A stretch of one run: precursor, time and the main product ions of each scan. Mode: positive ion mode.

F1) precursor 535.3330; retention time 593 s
<pre>
168.080,4
180.080,4
181.089,9
182.093,3
184.112,8
194.100,3
196.113,23
197.114,4
250.160,4
252.176,100
253.181,39
257.082,6
281.085,7
313.154,12
533.333,8
535.331,6
</pre>

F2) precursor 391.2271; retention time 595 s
<pre>
185.062,3
187.038,6
211.073,3
213.053,13
214.062,6
229.087,100
230.091,20
391.226,61
</pre>

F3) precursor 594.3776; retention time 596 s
<pre>
121.028,5
161.132,6
166.049,6
199.107,4
205.051,3
244.060,4
265.083,4
272.057,4
295.191,8
297.111,5
313.139,6
313.206,9
331.213,15
354.222,5
396.255,11
533.254,4
551.439,8
591.258,6
591.393,6
592.270,5
592.402,5
594.376,100
</pre>

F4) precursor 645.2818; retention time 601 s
<pre>
189.054,7
243.099,4
265.083,82
266.086,14
291.069,4
334.119,12
335.122,6
340.116,4
366.106,14
403.176,5
403.287,9
404.188,4
521.161,6
533.150,6
559.214,8
560.213,5
576.213,19
577.216,22
578.216,11
608.205,6
642.285,4
645.282,100
</pre>

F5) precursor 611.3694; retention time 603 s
<pre>
132.986,2
175.040,2
228.107,2
272.173,2
277.172,3
293.126,3
296.122,2
297.674,2
313.146,4
318.676,2
372.211,2
396.243,2
410.748,2
415.905,2
467.292,4
540.830,4
541.221,2
597.374,5
597.870,2
602.376,3
602.882,2
611.370,100
</pre>

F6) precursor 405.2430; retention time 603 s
<pre>
80.949,15
95.086,19
131.050,21
134.060,20
161.135,17
163.150,25
189.055,100
190.058,18
203.071,48
229.084,22
243.102,72
245.113,17
255.105,56
269.119,36
281.121,17
295.131,19
309.154,24
323.161,19
335.127,45
335.153,24
403.228,38
405.245,83
</pre>

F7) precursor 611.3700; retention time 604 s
<pre>
166.156,2
173.135,2
282.143,4
284.142,2
289.167,3
312.088,3
313.148,2
333.185,3
410.757,2
411.263,4
424.262,2
427.746,3
467.302,3
484.288,7
507.304,3
540.828,5
541.213,4
541.331,4
597.370,5
598.368,3
609.337,3
611.369,100
</pre>

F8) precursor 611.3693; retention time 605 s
<pre>
213.091,4
220.094,3
221.089,3
243.097,2
260.115,2
269.081,2
314.180,2
331.215,2
350.143,4
369.123,2
391.224,2
399.213,2
411.264,3
485.166,4
497.288,2
540.845,3
541.221,3
597.368,4
597.872,5
602.374,3
608.378,3
611.369,100
</pre>

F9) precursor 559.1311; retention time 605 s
<pre>
147.114,1
186.063,1
223.064,3
225.056,2
227.062,2
254.043,2
260.038,5
287.151,1
288.032,7
299.072,2
301.052,1
305.177,1
316.066,2
342.044,2
356.076,2
372.104,4
373.095,3
528.245,2
556.274,12
557.279,10
557.385,7
559.131,100
</pre>

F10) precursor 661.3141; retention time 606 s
<pre>
265.086,4
351.157,15
352.160,4
419.220,44
420.224,14
421.224,3
659.305,2
661.314,100
</pre>

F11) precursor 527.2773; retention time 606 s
<pre>
119.086,1
131.085,2
161.132,1
162.133,1
187.036,2
188.046,1
189.055,8
190.060,1
201.052,1
203.072,4
229.086,2
255.104,2
265.086,3
266.089,2
267.102,4
281.079,2
281.121,2
299.089,1
365.145,1
425.207,13
426.211,5
527.278,100
</pre>

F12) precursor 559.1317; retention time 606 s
<pre>
223.062,2
225.042,3
226.047,1
227.048,1
228.065,1
255.053,1
260.039,2
270.981,1
282.076,1
288.031,6
297.088,2
316.065,3
355.070,1
356.065,1
357.077,2
359.065,1
373.102,2
374.102,2
556.272,11
557.273,2
557.384,5
559.132,100
</pre>

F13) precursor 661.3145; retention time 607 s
<pre>
265.084,4
351.158,20
352.161,4
419.220,50
420.224,15
421.227,2
661.315,100
</pre>

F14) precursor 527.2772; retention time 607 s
<pre>
123.112,2
129.072,2
131.051,2
133.105,4
147.113,3
161.132,3
189.052,13
190.060,2
199.038,2
215.069,2
217.126,3
229.088,3
233.978,2
243.071,2
266.095,3
281.072,2
281.121,2
425.209,17
426.212,6
427.222,2
525.272,2
527.278,100
</pre>

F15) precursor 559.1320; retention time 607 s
<pre>
121.028,3
125.058,2
166.051,2
224.065,2
225.050,3
234.120,2
260.039,4
277.216,2
280.061,3
288.030,6
299.126,3
316.065,3
336.189,2
356.074,2
371.103,3
374.095,3
556.226,6
556.280,10
557.265,3
557.303,4
557.382,16
559.134,100
</pre>

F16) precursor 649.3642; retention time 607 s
<pre>
105.034,42
106.036,3
166.049,3
254.119,100
255.122,22
284.056,13
310.108,3
324.088,5
338.102,11
339.111,17
340.116,5
396.254,4
649.367,4
</pre>

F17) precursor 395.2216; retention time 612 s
<pre>
123.041,38
149.057,24
163.147,30
166.054,67
187.041,23
187.071,25
203.070,100
215.055,26
257.087,28
264.127,23
267.037,32
285.034,24
298.184,24
310.159,24
310.181,34
337.183,32
339.271,24
354.173,24
367.160,24
367.231,71
379.156,25
393.171,24
</pre>

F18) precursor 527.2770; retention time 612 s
<pre>
119.085,3
131.083,1
133.102,2
145.102,1
159.045,1
161.133,13
162.135,1
175.037,1
189.055,5
203.070,2
227.030,1
243.104,1
265.084,3
281.076,1
365.134,13
366.145,3
367.150,1
425.209,25
426.213,9
427.220,2
525.384,1
527.278,100
</pre>

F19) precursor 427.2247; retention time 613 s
<pre>
107.083,5
135.113,6
161.130,5
191.150,4
195.079,5
203.177,6
229.201,6
235.107,4
247.203,4
265.082,20
266.092,4
269.077,5
302.266,5
353.223,4
377.093,4
381.205,6
383.219,4
412.296,5
425.215,7
425.337,10
425.381,18
427.227,100
</pre>

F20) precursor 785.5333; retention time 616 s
<pre>
265.085,7
381.298,18
382.302,5
383.224,3
427.225,100
428.230,28
429.227,3
</pre>

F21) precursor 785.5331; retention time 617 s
<pre>
265.084,13
266.085,5
381.300,4
427.225,100
428.230,23
</pre>

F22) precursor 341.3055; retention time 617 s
<pre>
95.085,13
103.074,12
113.132,11
115.951,10
123.115,13
129.052,10
135.118,20
165.161,12
179.066,11
183.064,10
193.199,11
228.974,11
229.085,20
230.099,14
243.171,23
285.282,11
321.694,10
322.197,15
325.394,13
330.201,11
339.173,20
341.307,100
</pre>

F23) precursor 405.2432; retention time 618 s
<pre>
95.087,9
131.049,18
163.150,32
189.056,54
199.039,9
203.071,21
217.090,10
229.085,13
243.103,23
244.109,11
255.101,99
256.104,19
267.105,9
269.118,46
270.119,12
281.116,23
295.129,10
297.149,9
309.152,11
335.126,17
403.188,28
405.244,100
</pre>

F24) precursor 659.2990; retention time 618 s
<pre>
131.089,5
173.132,6
175.040,6
189.057,6
203.073,5
217.121,5
229.086,5
231.095,5
245.145,4
265.082,14
289.157,5
310.214,6
321.156,5
334.123,5
415.235,5
417.151,5
417.202,91
418.211,27
419.217,6
427.214,7
657.334,4
659.301,100
</pre>

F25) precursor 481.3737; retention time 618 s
<pre>
159.119,4
164.083,2
179.102,2
189.055,4
203.071,2
236.098,2
251.068,22
252.072,6
254.157,2
255.208,2
261.183,2
269.075,4
270.084,2
273.079,2
283.138,2
311.144,2
463.154,1
463.357,2
479.191,3
479.223,1
479.350,10
481.371,100
</pre>

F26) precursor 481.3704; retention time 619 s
<pre>
121.025,2
131.046,2
135.123,1
159.042,1
189.056,4
203.072,2
243.102,1
251.069,30
252.070,7
255.103,2
255.231,2
261.181,3
269.077,7
283.134,1
306.116,1
463.352,3
464.405,1
477.310,1
479.150,1
479.301,2
479.353,7
481.367,100
</pre>

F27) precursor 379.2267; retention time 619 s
<pre>
121.028,100
122.031,5
203.033,3
229.082,4
243.063,3
243.100,4
257.082,12
271.094,4
311.164,15
312.165,3
313.142,38
314.147,4
</pre>

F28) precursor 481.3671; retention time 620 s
<pre>
123.042,2
131.051,2
134.107,3
141.056,2
159.043,2
189.056,8
203.071,3
243.102,3
251.069,64
252.075,19
255.104,3
261.181,4
269.078,19
283.090,2
283.139,5
372.220,3
381.278,2
463.362,3
478.194,2
478.355,3
479.343,5
481.365,100
</pre>

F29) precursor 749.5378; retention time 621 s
<pre>
121.031,3
163.150,3
196.111,2
200.109,3
217.116,4
273.058,3
281.064,2
291.177,2
296.092,3
339.124,2
340.117,2
341.110,4
345.238,4
427.227,3
489.297,2
491.203,3
523.365,2
589.134,2
730.507,2
746.322,4
747.383,3
749.537,100
</pre>

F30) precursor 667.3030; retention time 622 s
<pre>
105.033,18
106.037,4
125.059,5
243.171,6
254.085,6
254.117,94
255.120,11
256.126,4
265.083,42
266.086,12
345.241,38
346.243,8
349.144,4
428.228,4
507.177,100
508.179,40
509.179,7
596.168,4
664.527,4
665.342,7
665.411,8
667.295,9
</pre>

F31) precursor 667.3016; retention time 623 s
<pre>
81.031,5
125.057,7
189.051,6
243.100,7
243.169,14
254.118,21
255.122,7
259.095,11
265.083,70
266.087,17
313.144,5
345.239,30
346.242,11
347.247,5
405.242,7
406.248,7
427.227,6
507.178,100
508.180,39
663.497,5
665.422,12
665.467,7
</pre>

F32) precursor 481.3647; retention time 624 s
<pre>
189.055,8
190.060,3
199.040,3
203.067,2
223.071,3
227.071,2
251.070,30
252.073,8
255.099,3
261.183,4
262.186,2
269.079,8
270.091,2
281.076,3
386.283,2
403.191,2
462.664,2
463.346,3
464.353,2
478.330,2
479.358,2
481.367,100
</pre>

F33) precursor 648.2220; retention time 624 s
<pre>
135.115,11
189.056,19
201.061,11
243.104,100
244.104,13
257.193,12
267.058,11
267.095,12
272.053,14
280.059,14
284.053,13
309.106,13
310.068,15
310.108,39
338.102,73
340.116,30
405.241,98
406.246,35
485.185,11
501.392,23
645.456,10
648.224,76
</pre>

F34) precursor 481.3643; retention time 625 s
<pre>
83.085,3
120.098,7
125.059,3
129.059,3
171.079,5
181.078,4
189.058,13
213.056,9
229.085,5
249.111,3
251.068,70
252.073,16
253.078,5
255.102,6
261.185,7
269.081,21
279.066,4
363.087,3
474.197,4
479.288,4
479.350,13
481.365,100
</pre>

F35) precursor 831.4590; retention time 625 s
<pre>
81.069,13
161.135,12
166.050,24
166.081,11
167.052,12
189.057,15
227.031,17
234.112,12
328.193,16
329.192,13
396.254,37
397.260,47
405.244,18
427.223,100
428.230,15
445.238,25
575.505,50
576.501,13
827.474,17
828.489,18
829.497,25
831.452,13
</pre>

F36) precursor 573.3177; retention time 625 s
<pre>
81.030,26
121.027,8
125.058,33
126.059,8
147.117,9
217.124,27
243.174,70
244.172,14
257.069,7
289.179,8
331.185,9
345.242,100
346.250,32
347.247,8
349.136,23
354.132,9
371.259,8
381.192,13
471.249,7
570.249,13
571.280,8
571.372,11
</pre>

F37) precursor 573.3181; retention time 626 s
<pre>
81.030,18
125.058,38
137.058,7
163.150,15
170.098,9
177.047,9
217.120,42
218.127,9
243.174,26
244.173,7
345.199,17
345.241,100
346.238,26
347.238,10
349.142,17
354.103,8
371.264,8
379.084,7
471.256,10
472.252,8
570.251,11
573.320,9
</pre>

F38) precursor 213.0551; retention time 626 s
<pre>
97.101,13
138.018,13
141.987,11
148.957,12
157.064,7
157.999,8
158.070,13
159.121,6
172.057,7
184.053,8
184.082,8
185.059,27
186.039,6
186.069,10
195.143,6
211.082,13
213.057,100
</pre>

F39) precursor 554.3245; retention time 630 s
<pre>
105.034,21
163.072,12
187.108,8
217.115,9
242.044,19
243.102,8
254.122,13
276.099,63
277.100,17
289.179,15
301.214,33
310.108,14
327.202,12
338.108,16
349.216,9
357.930,10
360.222,12
437.310,12
537.203,9
551.208,9
551.627,14
554.322,100
</pre>

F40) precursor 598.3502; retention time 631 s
<pre>
81.029,5
105.032,5
124.086,5
131.083,6
145.063,4
177.130,5
200.115,7
203.035,6
221.153,6
229.087,4
243.168,8
259.098,9
276.112,5
294.113,15
345.239,14
468.138,6
488.216,5
496.285,100
497.289,56
498.283,5
596.374,13
598.353,77
</pre>

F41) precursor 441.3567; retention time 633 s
<pre>
107.088,2
112.926,1
121.100,2
141.072,2
150.932,1
192.181,1
195.102,3
203.071,2
211.104,2
221.117,1
222.828,1
229.096,1
237.107,2
253.099,2
285.807,1
287.138,1
307.134,1
375.265,2
404.210,1
439.250,15
439.310,2
441.356,100
</pre>

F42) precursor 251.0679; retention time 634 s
<pre>
165.087,6
168.084,10
194.090,9
195.064,8
204.048,9
208.062,9
251.070,100
</pre>

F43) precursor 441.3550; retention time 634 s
<pre>
81.070,5
121.101,2
145.067,2
149.062,2
161.132,2
173.096,2
181.064,2
191.184,2
203.171,2
237.100,2
246.008,2
271.251,3
319.149,3
403.190,2
407.364,4
425.381,4
439.156,2
439.247,50
441.355,100
</pre>

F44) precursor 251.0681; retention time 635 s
<pre>
121.075,15
147.122,7
160.124,8
177.959,7
184.990,5
195.062,9
233.186,8
244.905,3
251.069,100
</pre>

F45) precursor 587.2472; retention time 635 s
<pre>
81.030,4
87.030,2
107.085,2
212.042,2
217.117,2
235.143,2
243.166,2
265.086,5
267.068,2
268.066,3
273.057,3
281.078,6
310.115,2
327.167,2
345.242,8
346.034,4
347.039,3
357.174,2
358.316,6
584.338,2
585.407,6
587.248,100
</pre>

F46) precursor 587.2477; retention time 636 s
<pre>
81.071,6
163.150,9
183.101,12
200.141,5
217.116,5
221.121,8
243.171,15
250.089,5
261.177,10
265.099,5
267.070,6
281.074,5
282.088,7
344.272,5
345.157,5
345.244,30
358.310,7
371.094,5
387.105,5
584.446,7
585.414,23
587.245,100
</pre>

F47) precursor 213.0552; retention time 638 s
<pre>
84.961,14
97.065,7
107.087,25
118.066,12
121.059,9
121.103,12
129.068,11
144.057,11
152.057,9
153.071,8
158.074,9
169.060,7
176.062,4
178.039,12
184.047,8
185.056,31
186.066,14
193.042,12
195.079,9
199.035,7
211.075,17
213.053,100
</pre>

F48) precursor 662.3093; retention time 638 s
<pre>
121.028,21
184.015,10
188.031,8
199.001,7
212.010,8
228.139,35
251.070,11
255.087,8
256.094,18
265.082,11
351.216,15
381.213,8
407.248,12
416.115,9
417.121,8
432.107,26
484.169,13
500.168,93
501.168,27
507.173,17
659.454,11
662.310,100
</pre>

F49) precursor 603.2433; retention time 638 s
<pre>
125.057,10
133.100,7
177.127,8
183.100,6
189.053,6
243.172,12
244.170,6
265.086,7
267.067,100
268.075,9
269.070,6
281.078,19
313.048,24
313.138,7
345.237,34
346.241,8
349.137,12
585.234,6
587.471,9
601.380,7
601.426,6
603.251,20
</pre>

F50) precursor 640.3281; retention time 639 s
<pre>
121.029,13
150.056,11
161.133,4
163.149,6
166.050,75
167.054,6
175.039,11
187.040,4
203.071,42
204.074,6
234.113,6
328.189,5
396.254,100
397.256,34
640.328,71
</pre>

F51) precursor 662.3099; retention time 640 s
<pre>
121.030,13
175.125,6
188.033,15
189.052,6
212.007,9
227.132,8
228.136,9
256.095,10
345.237,16
351.156,7
351.212,11
407.236,13
408.246,6
419.225,10
500.172,67
501.167,26
502.175,9
659.294,13
659.450,19
660.338,6
660.450,7
662.310,100
</pre>

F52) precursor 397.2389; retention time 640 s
<pre>
94.073,6
143.086,5
153.996,5
159.081,5
163.154,5
166.052,6
172.059,7
211.075,10
213.054,6
217.011,5
217.050,5
243.113,5
271.118,6
303.058,7
349.063,6
356.052,5
363.275,6
395.130,7
395.171,10
395.210,8
395.229,9
397.238,100
</pre>

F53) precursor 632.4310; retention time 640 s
<pre>
121.028,58
121.105,10
150.055,33
161.134,13
163.150,13
166.051,100
167.054,11
189.052,11
201.171,8
234.114,8
278.224,8
328.192,22
396.255,93
397.254,34
398.246,6
401.303,6
574.393,10
575.391,8
629.285,7
629.394,8
630.391,7
632.436,79
</pre>

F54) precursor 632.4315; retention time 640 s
<pre>
95.050,11
119.084,11
121.029,18
133.100,9
135.115,9
150.053,17
161.132,14
166.051,100
187.039,9
189.054,19
206.155,14
233.190,17
234.113,11
234.193,10
257.078,8
328.192,14
396.255,64
397.255,25
398.262,11
629.405,29
630.401,18
632.433,80
</pre>

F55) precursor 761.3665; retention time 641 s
<pre>
79.055,6
85.029,6
111.121,5
161.088,8
211.028,6
244.042,6
249.187,6
265.087,6
277.180,19
283.095,6
351.158,17
437.207,9
519.273,77
520.273,31
575.531,6
589.442,19
635.482,6
636.336,6
636.598,6
758.387,7
758.444,6
761.369,100
</pre>

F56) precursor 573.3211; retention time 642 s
<pre>
81.031,15
105.070,6
107.084,7
121.028,17
150.056,14
161.135,7
163.150,21
166.049,19
203.178,6
233.117,6
243.173,20
244.175,9
345.242,100
346.243,12
349.143,12
354.136,9
394.246,7
396.257,8
412.248,23
556.457,10
570.238,6
570.261,6
</pre>

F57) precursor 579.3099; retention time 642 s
<pre>
105.033,6
121.099,6
147.044,17
166.054,8
224.119,7
229.093,6
348.252,7
349.142,40
350.133,8
353.311,7
354.138,6
397.367,6
419.183,35
420.183,16
479.353,7
549.295,6
562.306,6
577.276,6
577.369,10
577.444,7
577.510,12
579.306,100
</pre>

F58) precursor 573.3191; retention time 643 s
<pre>
81.032,22
121.030,11
125.054,12
126.061,6
161.138,7
166.050,40
183.097,7
203.185,7
243.172,25
244.176,6
251.069,7
326.141,7
345.243,100
346.245,19
349.146,16
354.132,17
360.225,7
396.255,21
412.246,12
413.253,6
571.252,7
571.350,10
</pre>

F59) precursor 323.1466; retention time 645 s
<pre>
117.073,7
125.104,10
201.054,7
211.074,7
213.052,8
226.109,8
227.071,12
229.055,9
239.070,19
241.044,12
261.898,7
265.107,8
271.097,17
281.048,12
281.082,30
282.084,20
285.115,13
294.085,15
297.112,23
321.131,11
321.164,8
323.148,100
</pre>

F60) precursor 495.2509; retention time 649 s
<pre>
159.118,1
213.059,1
229.085,1
251.068,4
265.083,11
266.092,2
267.098,3
269.080,2
310.106,1
335.125,25
336.129,8
337.135,1
338.107,1
493.151,1
493.349,5
495.253,100
</pre>

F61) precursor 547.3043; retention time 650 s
<pre>
147.117,7
177.010,5
193.091,6
210.047,5
217.051,5
251.075,5
257.031,8
273.052,6
281.247,5
301.183,4
311.129,6
323.199,5
333.340,5
336.215,6
385.164,33
386.170,6
434.341,6
437.219,5
513.019,5
545.364,6
545.442,6
547.306,100
</pre>

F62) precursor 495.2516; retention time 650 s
<pre>
147.115,2
185.068,2
223.050,1
229.087,2
237.105,2
251.064,4
252.077,1
265.086,13
266.093,3
267.097,8
288.086,1
290.011,1
305.138,2
315.162,1
335.126,26
336.131,10
353.138,1
397.000,1
493.176,1
493.301,1
493.359,10
495.251,100
</pre>

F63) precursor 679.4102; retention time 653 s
<pre>
105.072,5
107.088,7
121.029,33
134.098,6
150.055,8
166.050,15
168.080,15
180.081,16
181.090,86
182.095,10
196.112,64
197.115,23
198.131,6
210.129,11
218.078,6
240.145,6
241.146,5
421.320,5
551.503,10
677.437,9
677.514,7
679.412,100
</pre>

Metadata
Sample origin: Citrus sinensis
Acquired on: maXis 4G
Preparation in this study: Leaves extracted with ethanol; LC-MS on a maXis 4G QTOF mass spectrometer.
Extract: ethanol
Method: maXis 4G LC-MS
Material: leaf
Title: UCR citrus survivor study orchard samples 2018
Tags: citrus, greening, HLB, leaf, orchard, florida
Accession: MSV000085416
